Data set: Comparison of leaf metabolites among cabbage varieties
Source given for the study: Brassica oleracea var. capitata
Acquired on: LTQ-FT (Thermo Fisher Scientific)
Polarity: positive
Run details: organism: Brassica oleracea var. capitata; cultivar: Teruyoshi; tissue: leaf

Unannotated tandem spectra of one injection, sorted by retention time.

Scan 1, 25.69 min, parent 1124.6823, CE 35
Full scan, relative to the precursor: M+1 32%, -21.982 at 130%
864.5359;2%  994.6365;4%
995.6321;6%  1038.7783;4%
1065.6577;43%  1066.6495;100%
1096.7437;4%  1105.6405;9%
1106.6539;26%

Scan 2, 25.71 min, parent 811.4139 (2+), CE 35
308.2308;2%  421.3516;2%
456.1857;2%  666.1536;12%
667.0695;3%  680.1147;54%
680.8611;8%  722.6698;14%
723.4381;3%  727.7695;6%
728.6634;2%  736.6319;100%
737.4600;25%  787.9109;9%
788.6406;15%  793.1590;7%
794.0466;6%  801.8394;3%
994.4421;2%  995.4944;2%
1065.4756;6%  1066.5398;5%
1067.5515;2%  1164.4705;14%
1165.5315;12%  1166.5898;4%
1221.5802;5%  1222.6003;6%

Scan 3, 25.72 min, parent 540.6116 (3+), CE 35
158.9953;9%  258.1261;8%
263.0458;10%  338.2036;6%
386.3269;4%  415.3620;15%
419.3740;59%  442.1695;4%
449.2982;12%  466.4820;25%
471.8095;13%  481.2682;8%
483.3976;11%  485.2861;6%
493.4168;11%  496.2209;35%
497.2250;8%  511.0685;20%
522.5582;4%  523.5705;17%
736.4532;100%  1091.6627;20%

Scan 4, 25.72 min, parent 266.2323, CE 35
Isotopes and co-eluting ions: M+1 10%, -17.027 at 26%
166.1022;14%  167.1455;6%
174.2243;10%  174.9846;6%
201.9872;85%  202.9742;2%
222.0474;4%  222.9596;3%
225.1651;4%  237.9175;100%
248.1335;7%  249.0414;13%
250.0676;5%  251.0283;10%

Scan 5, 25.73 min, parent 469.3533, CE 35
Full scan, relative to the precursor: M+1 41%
181.1567;21%  227.1450;14%
247.0944;23%  287.0645;33%
305.8632;30%  326.9878;9%
338.2534;15%  339.9282;100%
354.8057;15%  379.9001;38%
381.3579;46%  388.9514;16%
397.1045;15%  398.0340;20%
399.3420;43%  412.7722;25%
419.3449;11%  422.8980;13%
425.0373;10%  425.9791;7%
430.8434;17%  437.6840;14%
439.1687;9%  446.2132;11%
451.1243;96%  452.1863;7%
452.8147;25%  458.5391;7%

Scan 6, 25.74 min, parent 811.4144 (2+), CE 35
308.1371;3%  456.2364;3%
666.1525;13%  666.8735;3%
680.1270;45%  680.8914;14%
722.2922;4%  722.9943;12%
727.9166;5%  728.6075;4%
736.0944;7%  736.7017;100%
737.4452;26%  787.8526;5%
788.4916;18%  793.2697;5%
793.9995;7%  801.6949;3%
994.4848;3%  995.4429;3%
1065.4852;6%  1066.4282;5%
1164.5051;17%  1165.5774;18%
1166.6396;3%  1221.5427;5%
1222.5820;7%  1223.5663;3%

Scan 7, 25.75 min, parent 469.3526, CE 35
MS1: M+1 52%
195.1349;21%  263.9915;13%
268.1829;14%  338.7333;12%
340.2683;40%  371.2563;20%
375.1013;14%  387.7477;16%
389.3127;19%  391.0118;23%
394.2331;34%  395.2801;31%
396.8799;14%  397.6703;18%
399.4035;13%  405.3071;15%
410.3983;25%  416.0255;19%
423.3233;83%  424.0222;16%
425.2375;27%  426.1153;14%
437.2428;21%  441.0335;15%
441.9660;23%  451.1700;100%
451.8501;21%  456.1411;28%

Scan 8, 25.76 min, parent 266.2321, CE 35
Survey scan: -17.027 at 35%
166.1202;15%  174.0548;8%
175.1060;3%  195.0911;4%
201.9873;68%  207.0278;3%
222.0498;2%  223.0664;5%
225.0836;2%  238.0530;100%
239.0675;7%  243.0221;2%
248.2197;11%  249.0382;50%
250.0639;6%  251.0257;12%

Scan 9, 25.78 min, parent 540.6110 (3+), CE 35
203.7003;13%  226.0787;32%
227.1682;18%  242.9790;79%
269.2260;23%  272.9987;32%
284.1904;21%  307.6390;17%
309.8409;36%  334.4285;34%
372.0431;31%  378.1528;15%
388.4116;46%  402.3080;29%
404.8768;8%  424.2797;23%
427.1790;34%  442.5237;13%
446.1083;16%  469.8995;17%
479.5438;13%  493.1977;72%
522.0593;81%  523.2348;71%
525.7374;10%  527.4627;100%
626.3873;63%  813.3979;13%

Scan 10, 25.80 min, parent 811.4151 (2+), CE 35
308.2688;2%  439.1950;3%
456.2186;2%  538.1274;2%
666.1540;10%  680.1464;48%
681.0433;12%  722.7368;14%
723.5546;4%  727.6349;4%
728.5775;4%  736.6046;100%
737.4337;30%  787.8179;8%
788.6061;17%  793.1993;6%
794.0880;5%  801.7972;5%
994.4221;4%  1065.4954;8%
1066.4489;5%  1164.5216;13%
1165.6073;17%  1166.7050;3%
1221.5425;5%  1222.5623;6%

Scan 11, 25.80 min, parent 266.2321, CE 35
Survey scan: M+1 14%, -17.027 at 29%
166.0486;12%  167.0876;11%
174.0969;5%  202.0800;58%
222.8985;5%  225.1490;4%
238.0660;100%  239.0853;8%
248.1648;4%  249.2236;7%
250.1137;8%  251.0385;8%

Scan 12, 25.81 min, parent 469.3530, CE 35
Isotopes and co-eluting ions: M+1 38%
184.2298;7%  197.0937;13%
219.1497;11%  264.8492;13%
275.2650;13%  291.6949;18%
307.2610;21%  312.9403;11%
332.3913;18%  339.0074;100%
340.1531;30%  352.2091;20%
353.3764;9%  363.0129;25%
371.2433;39%  387.0538;21%
388.2870;86%  389.2285;17%
406.0716;7%  412.9937;41%
423.4445;19%  431.4975;31%
432.8560;15%  437.3792;24%
451.2180;62%  451.8622;22%
453.9299;39%  459.8163;16%

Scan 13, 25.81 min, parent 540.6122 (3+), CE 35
285.0888;7%  294.3718;10%
297.8660;32%  312.2871;21%
326.1895;18%  327.5664;8%
337.9912;15%  355.4676;11%
365.3097;31%  375.1616;58%
384.3151;25%  406.2980;12%
407.1682;13%  410.1830;61%
424.9446;25%  432.9760;16%
443.5042;34%  446.3998;35%
447.3818;13%  449.6332;100%
496.9583;12%  497.8838;51%
508.6649;67%  522.3755;57%
523.2081;8%  524.2549;38%
626.7198;44%  919.4111;12%

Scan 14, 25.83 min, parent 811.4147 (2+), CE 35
308.0927;3%  538.2977;3%
665.7847;5%  666.3853;8%
667.0934;2%  679.7870;21%
680.4544;54%  681.4908;3%
722.7426;17%  727.7453;3%
728.5767;4%  736.6664;100%
737.4456;24%  788.1783;17%
789.0517;7%  793.5912;11%
794.4414;3%  801.6737;5%
994.4561;4%  995.5708;3%
1065.4846;8%  1066.4518;7%
1164.5182;12%  1165.5470;16%
1166.5325;4%  1221.5735;6%
1222.6152;8%  1223.5897;3%

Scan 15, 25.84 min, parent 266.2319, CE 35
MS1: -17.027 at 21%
137.9516;4%  166.0759;7%
167.0333;4%  174.0752;5%
175.0665;2%  195.2122;2%
202.1251;42%  220.1040;3%
221.0047;2%  222.0606;3%
225.0349;2%  238.0504;73%
249.0502;100%  250.0132;4%
251.0982;13%  252.2356;3%

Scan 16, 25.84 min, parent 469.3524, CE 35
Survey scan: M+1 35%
168.9060;15%  169.9817;8%
190.1254;13%  210.1449;15%
252.9954;16%  261.2955;10%
263.0763;23%  307.3028;38%
312.3237;16%  333.2367;20%
341.2329;23%  349.1349;11%
354.3727;17%  367.7755;20%
376.9690;12%  381.1563;21%
389.8013;36%  395.1399;17%
406.2971;16%  410.2921;27%
423.7903;100%  425.4873;50%
427.6629;14%  438.1940;17%
442.0212;10%  451.1811;84%
452.0589;16%  459.7983;65%

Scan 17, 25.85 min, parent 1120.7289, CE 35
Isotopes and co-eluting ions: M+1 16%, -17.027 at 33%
541.4260;18%  563.1278;39%
565.5911;62%  618.5011;18%
702.2896;14%  738.6154;16%
752.1271;31%  757.9977;44%
775.6787;19%  777.8789;43%
797.5227;39%  810.9961;41%
877.7393;61%  879.1128;64%
893.5928;29%  920.4476;13%
964.3552;43%  966.7351;26%
970.2644;18%  989.8691;80%
994.8138;100%  1009.5999;29%
1023.4600;19%  1062.2375;21%
1076.0474;36%  1077.8512;14%
1093.3723;42%  1094.0276;55%

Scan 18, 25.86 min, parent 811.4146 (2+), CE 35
308.1920;3%  439.2104;2%
456.1697;2%  665.8557;8%
666.6183;7%  680.1116;54%
680.9628;10%  722.6747;12%
723.5015;2%  727.6469;5%
728.4078;3%  736.6022;100%
737.4749;20%  787.8412;10%
788.5955;15%  793.2016;7%
794.0676;4%  801.7375;3%
802.5122;2%  994.4746;4%
1065.4369;9%  1066.4144;6%
1164.4905;17%  1165.5610;13%
1166.5884;5%  1221.5657;6%
1222.6047;6%  1223.7177;2%

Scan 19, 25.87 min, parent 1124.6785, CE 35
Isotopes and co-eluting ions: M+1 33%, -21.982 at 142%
863.5194;3%  864.6276;2%
994.5696;6%  995.7069;6%
1037.6277;4%  1038.5824;4%
1065.6432;81%  1066.6013;100%
1095.5759;4%  1096.7123;4%
1105.6067;20%  1106.6062;25%

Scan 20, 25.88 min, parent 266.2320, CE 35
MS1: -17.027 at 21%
138.1313;4%  166.0353;14%
167.1268;6%  168.1716;2%
173.9739;9%  194.9947;2%
202.0785;56%  202.9411;4%
221.0911;3%  223.0464;3%
238.0108;100%  239.2515;2%
248.2794;5%  249.1807;15%
250.1599;11%  251.1262;6%

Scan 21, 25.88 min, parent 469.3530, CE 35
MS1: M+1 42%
219.2001;78%  259.1026;12%
276.2833;19%  281.1852;40%
283.2211;21%  283.9304;42%
307.1709;51%  308.1100;13%
332.7011;83%  334.2983;52%
340.2170;44%  347.2594;23%
364.2699;9%  367.1566;12%
382.9727;21%  387.8011;10%
405.4226;19%  410.9789;46%
422.1807;15%  425.3032;54%
426.1224;28%  433.4209;93%
434.7286;17%  436.4203;20%
448.7577;28%  450.9128;100%
451.8096;69%  455.0513;37%

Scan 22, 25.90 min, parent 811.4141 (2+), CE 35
439.0377;2%  666.2016;11%
666.9091;4%  680.1447;45%
680.8984;20%  722.7334;15%
723.6180;3%  728.1443;5%
736.7349;100%  737.5265;17%
788.2756;16%  789.1083;4%
792.8300;2%  793.6404;10%
801.8334;2%  994.4578;4%
995.5635;3%  1065.4075;4%
1066.4302;6%  1067.3018;3%
1164.6085;9%  1165.5854;13%
1166.6553;3%  1221.5498;5%
1222.6333;5%  1223.6080;3%

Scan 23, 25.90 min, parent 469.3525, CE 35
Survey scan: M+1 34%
147.9806;17%  195.1058;23%
197.9664;30%  219.9493;72%
221.1184;30%  231.0424;36%
259.2267;22%  261.2347;25%
263.2000;50%  266.1530;17%
284.3137;22%  305.0979;60%
307.1600;57%  317.2469;28%
325.2547;39%  331.9567;37%
340.1555;100%  360.9051;23%
390.0920;35%  392.3714;32%
393.2380;19%  413.2972;22%
415.8738;31%  423.2272;70%
433.2663;34%  437.3618;61%
451.1113;81%  453.0980;19%

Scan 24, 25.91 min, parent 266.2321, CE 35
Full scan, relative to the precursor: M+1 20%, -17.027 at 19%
166.0841;9%  167.1710;5%
174.0706;4%  192.1342;2%
202.0151;47%  203.1011;6%
224.8582;3%  229.9402;3%
237.9177;100%  239.1084;3%
248.1521;6%  249.2009;9%
250.0858;4%  251.0182;13%

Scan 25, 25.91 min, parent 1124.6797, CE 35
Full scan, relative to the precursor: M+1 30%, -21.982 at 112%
863.4725;2%  864.4897;2%
994.5696;8%  995.6809;7%
1037.7406;4%  1038.7203;4%
1065.6754;99%  1066.6270;100%
1095.6606;4%  1096.7351;3%
1105.6477;21%  1106.6066;26%

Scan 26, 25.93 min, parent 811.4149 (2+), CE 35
308.3074;4%  439.1136;2%
456.1770;3%  666.1680;17%
680.1611;60%  681.0110;13%
722.6452;16%  723.5690;5%
728.1848;6%  736.3297;53%
737.0095;100%  737.9146;4%
788.1942;25%  788.9664;7%
793.1248;9%  793.8812;6%
794.5057;2%  801.7383;7%
994.3878;5%  995.4537;3%
1065.4821;8%  1066.5293;5%
1164.5435;18%  1165.5884;15%
1166.5332;6%  1221.5485;7%
1222.5264;7%  1223.4932;2%

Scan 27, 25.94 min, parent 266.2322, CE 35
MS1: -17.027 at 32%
138.1349;4%  166.0957;11%
167.0369;10%  202.0856;65%
222.8657;7%  225.0219;5%
237.9839;100%  239.0918;2%
249.0918;7%  250.1379;7%
250.9326;15%

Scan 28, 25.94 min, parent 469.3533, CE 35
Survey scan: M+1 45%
160.0040;21%  178.8395;7%
192.0244;10%  211.2680;6%
214.1138;6%  216.9709;25%
218.9888;16%  221.0480;77%
231.9122;14%  259.2179;14%
262.2914;14%  283.3329;13%
304.9952;20%  310.6752;10%
311.3638;9%  325.3101;9%
340.1071;88%  361.2643;18%
371.1233;6%  383.1364;17%
406.8192;24%  415.1799;26%
418.7059;11%  427.7511;8%
433.1187;51%  438.4544;7%
449.1757;18%  451.2831;100%

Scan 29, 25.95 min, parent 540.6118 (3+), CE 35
215.2722;16%  229.1125;7%
282.2461;22%  291.5328;8%
310.1192;5%  327.4865;4%
366.3276;8%  375.9449;14%
378.5807;37%  392.3907;40%
406.5367;45%  409.9313;10%
410.9467;10%  455.2375;4%
465.5333;4%  471.5844;14%
472.7587;13%  476.1573;15%
479.7005;18%  480.9202;32%
512.7548;20%  521.8998;19%
524.1545;25%  529.0089;67%
670.4179;6%  679.7706;67%
736.5436;100%  964.0847;32%

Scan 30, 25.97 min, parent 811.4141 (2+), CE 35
308.1935;3%  456.2750;4%
538.3156;3%  666.0784;19%
666.9832;3%  679.8177;42%
680.4824;54%  722.6468;22%
723.5261;5%  727.4121;4%
728.0610;4%  736.3008;85%
737.0509;100%  788.1225;27%
788.9624;7%  793.1124;8%
793.8629;5%  794.8762;3%
801.7632;11%  994.4125;5%
995.4594;3%  1065.4996;11%
1066.4691;9%  1164.5449;29%
1165.5742;17%  1166.6187;5%
1221.5800;8%  1222.5505;9%

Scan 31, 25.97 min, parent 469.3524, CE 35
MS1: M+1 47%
166.1972;5%  181.0003;8%
213.0389;26%  219.0558;11%
220.0124;22%  221.1610;94%
222.0389;5%  248.2136;6%
261.2210;11%  262.0614;22%
263.0009;45%  271.9482;8%
279.3047;5%  304.3446;6%
305.2876;12%  333.1369;6%
335.4165;15%  339.0289;24%
339.9059;100%  341.7626;11%
394.1317;32%  422.8017;17%
424.6922;24%  433.3156;28%
437.3366;7%  450.6704;36%
451.3664;53%  452.2891;8%

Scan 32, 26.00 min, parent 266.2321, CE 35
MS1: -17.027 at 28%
138.1460;4%  166.0997;14%
167.0974;4%  173.9443;7%
202.0953;64%  220.0486;2%
222.9944;4%  237.9614;100%
239.0779;4%  248.2168;7%
249.0630;36%  250.1528;10%
251.0073;6%

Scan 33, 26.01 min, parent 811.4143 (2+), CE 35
308.1735;4%  439.1855;2%
456.1826;3%  666.1071;18%
666.9728;4%  671.4708;4%
680.1048;73%  680.9584;14%
722.6821;20%  723.5095;6%
728.0245;7%  736.3160;77%
737.0284;100%  787.7900;13%
788.5186;18%  793.2949;11%
794.1099;5%  801.7654;10%
994.4273;6%  995.3808;4%
1065.4297;10%  1066.5071;9%
1164.5726;23%  1165.5765;17%
1166.6150;5%  1221.6296;9%
1222.5569;6%  1223.4775;3%

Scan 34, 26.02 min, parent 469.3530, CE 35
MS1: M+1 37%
160.0657;19%  207.0453;17%
221.0671;62%  233.1461;13%
261.2902;13%  263.1952;32%
291.1522;31%  306.0446;22%
307.7426;12%  321.0335;19%
325.2355;14%  340.1269;89%
350.0104;25%  359.4013;12%
371.0285;19%  389.3076;19%
405.2477;14%  406.1068;66%
410.3981;18%  420.9083;19%
423.6537;26%  425.6541;17%
426.9178;23%  427.9184;16%
433.4009;100%  441.0555;46%
451.3409;89%  452.4167;16%

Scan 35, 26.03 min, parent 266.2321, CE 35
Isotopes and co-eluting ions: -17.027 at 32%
138.0897;3%  166.1231;18%
167.1514;5%  174.0648;11%
202.1077;52%  221.0285;2%
223.2391;3%  238.0092;100%
247.9925;13%  249.0926;34%
250.0317;7%  251.1495;14%

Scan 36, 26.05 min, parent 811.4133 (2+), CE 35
308.2927;3%  555.3387;2%
666.0416;9%  666.9611;3%
671.6745;2%  680.0745;46%
680.9670;9%  722.6551;12%
723.5581;3%  727.7302;4%
728.3959;3%  736.6341;100%
737.4328;19%  787.8995;10%
788.5841;10%  793.3647;7%
794.0523;4%  801.7441;4%
994.4587;4%  1065.5166;7%
1066.5156;5%  1164.5039;15%
1165.6151;11%  1166.6887;4%
1221.6254;5%  1222.6011;4%

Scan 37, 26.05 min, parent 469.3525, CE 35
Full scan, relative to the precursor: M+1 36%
191.1790;5%  219.0986;47%
220.1823;14%  247.2848;8%
263.3137;10%  276.1106;15%
288.7757;9%  304.2237;6%
307.0148;47%  308.0320;7%
310.1130;11%  321.2603;7%
330.1092;13%  338.7398;12%
340.1628;62%  340.8826;40%
374.6516;18%  382.4416;7%
405.2981;12%  418.0605;6%
420.2585;17%  427.0625;11%
427.9897;7%  433.0041;12%
435.0893;8%  445.2235;5%
451.2609;100%  453.1700;36%

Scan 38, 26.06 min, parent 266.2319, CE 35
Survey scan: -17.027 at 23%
138.1610;3%  166.1056;14%
167.2185;6%  174.1191;4%
195.1183;2%  202.0782;45%
220.1573;5%  223.2079;2%
237.9275;94%  238.9284;2%
248.1689;21%  249.0656;100%
249.9203;7%  251.0263;11%

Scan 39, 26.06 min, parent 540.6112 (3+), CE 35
276.0159;10%  308.6232;8%
311.2864;24%  327.1889;4%
345.2040;17%  363.2473;22%
365.3611;5%  378.1116;9%
412.3440;17%  419.4580;16%
438.9902;4%  443.2814;6%
471.4119;12%  484.2805;5%
491.4817;6%  496.9608;16%
497.8911;17%  505.9724;6%
512.3953;9%  522.2725;22%
523.2274;43%  560.3095;13%
610.4759;9%  626.2003;9%
736.3126;100%  790.6217;7%
938.5873;5%  1103.6357;10%

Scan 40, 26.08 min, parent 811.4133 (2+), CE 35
308.2534;3%  439.2185;3%
456.1508;2%  666.0696;14%
666.9539;4%  680.0784;66%
680.9435;12%  722.7473;18%
723.6387;5%  727.5154;4%
728.2427;4%  736.3338;74%
737.0053;100%  788.1567;22%
788.8854;5%  793.2339;10%
794.0760;9%  801.7369;8%
994.4416;4%  995.4643;4%
1065.4552;8%  1066.4397;5%
1164.5674;24%  1165.5781;15%
1166.5780;6%  1221.5295;7%
1222.5114;5%  1223.4343;3%

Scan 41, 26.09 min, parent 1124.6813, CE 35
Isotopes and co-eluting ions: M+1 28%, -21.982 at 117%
898.4393;2%  994.5503;8%
995.6582;7%  1037.6921;2%
1038.6904;3%  1065.6324;89%
1066.6002;100%  1095.6687;3%
1096.6149;4%  1105.6938;22%
1106.6526;27%

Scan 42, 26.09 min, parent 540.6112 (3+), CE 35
186.2625;5%  325.1145;15%
335.8149;20%  366.2542;14%
374.6701;37%  395.2352;12%
399.3268;11%  408.5626;26%
419.4634;19%  482.0036;74%
504.3129;31%  505.9492;27%
509.7029;37%  510.4079;13%
512.4489;13%  522.2907;36%
523.0218;19%  636.4960;50%
679.7912;46%  736.3318;100%
809.7382;9%

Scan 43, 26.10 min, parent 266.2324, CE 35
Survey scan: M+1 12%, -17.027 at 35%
137.8964;7%  166.1261;17%
167.0631;6%  174.0555;10%
201.9922;66%  203.0925;4%
223.0151;4%  225.0639;4%
237.9550;100%  239.0581;4%
248.8235;18%  250.0189;12%
250.9958;10%

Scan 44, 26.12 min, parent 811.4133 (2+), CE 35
308.2982;3%  666.1115;13%
666.9261;4%  680.1358;51%
680.9587;8%  722.7432;13%
723.6157;6%  727.6562;3%
728.3112;4%  736.6790;100%
737.4455;26%  787.8270;8%
788.5354;16%  793.3923;6%
794.0305;5%  801.7609;6%
994.3854;3%  995.4523;2%
1065.5212;7%  1066.5170;4%
1164.5874;13%  1165.5713;13%
1166.6383;4%  1221.5419;4%
1222.5696;6%  1223.5571;2%

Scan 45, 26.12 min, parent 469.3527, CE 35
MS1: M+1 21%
176.9681;4%  257.3224;19%
289.1144;10%  313.0209;15%
318.2671;10%  320.9279;4%
327.1521;9%  340.2122;92%
395.1981;10%  398.0992;11%
409.2917;56%  410.8227;11%
417.4845;40%  422.7595;14%
424.1333;30%  427.8903;13%
433.0446;25%  438.4784;58%
450.9559;100%  451.7297;11%
453.7196;10%  459.6594;18%

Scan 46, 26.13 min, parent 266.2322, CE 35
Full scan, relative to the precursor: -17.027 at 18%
138.1139;3%  166.1507;19%
167.0267;3%  174.0559;12%
175.0784;2%  202.0855;48%
223.0242;4%  225.0628;4%
237.9454;100%  249.0634;79%
250.2258;8%  251.1037;7%

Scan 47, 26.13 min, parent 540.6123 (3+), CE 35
177.2126;7%  245.4314;9%
311.5322;15%  330.0647;13%
367.4880;4%  379.0206;9%
383.1446;27%  435.1940;3%
441.2373;4%  456.6476;2%
481.3852;10%  484.5172;5%
496.3343;13%  509.3789;59%
523.8497;56%  524.9750;6%
573.5790;24%  736.3522;100%
765.3900;9%  808.2704;3%
843.5056;13%

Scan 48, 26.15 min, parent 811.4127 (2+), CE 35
308.1376;3%  456.2409;3%
666.1893;16%  666.9606;3%
671.5407;3%  679.7925;27%
680.4533;54%  722.6176;16%
723.4515;4%  727.6186;3%
728.3671;6%  736.3230;62%
737.0004;100%  738.0267;4%
788.1801;22%  788.9960;7%
793.2911;8%  793.9850;4%
801.6622;7%  994.5577;4%
995.7266;3%  1065.4696;8%
1066.4297;7%  1164.5312;19%
1165.5408;13%  1166.6167;4%
1221.5198;9%  1222.5812;7%

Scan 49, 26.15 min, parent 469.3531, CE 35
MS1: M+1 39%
164.8774;13%  171.1059;9%
218.9167;15%  231.2700;16%
231.9924;15%  251.0316;29%
304.1126;30%  309.1748;11%
331.0833;10%  333.1519;14%
340.1903;11%  384.3291;13%
390.0661;19%  394.2803;24%
395.2319;13%  407.2680;86%
410.0786;28%  423.1135;30%
433.1714;41%  450.8246;84%
451.7029;37%  453.0517;7%
454.0159;30%  461.0159;100%

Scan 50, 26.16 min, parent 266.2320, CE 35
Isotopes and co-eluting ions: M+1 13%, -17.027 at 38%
138.1626;2%  166.1962;6%
167.0609;4%  174.1158;5%
202.1078;51%  221.1469;2%
225.0077;3%  234.9828;3%
237.9412;100%  238.8237;8%
248.2903;7%  249.1561;8%
250.1889;8%  251.0142;12%
252.1320;2%

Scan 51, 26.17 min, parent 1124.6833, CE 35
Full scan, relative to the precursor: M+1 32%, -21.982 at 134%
863.5352;2%  864.5773;2%
898.6174;2%  994.5522;8%
995.6504;8%  1037.6492;3%
1038.6334;4%  1062.6733;2%
1065.6284;94%  1066.6157;100%
1095.6056;3%  1096.6464;4%
1105.6471;21%  1106.6279;25%
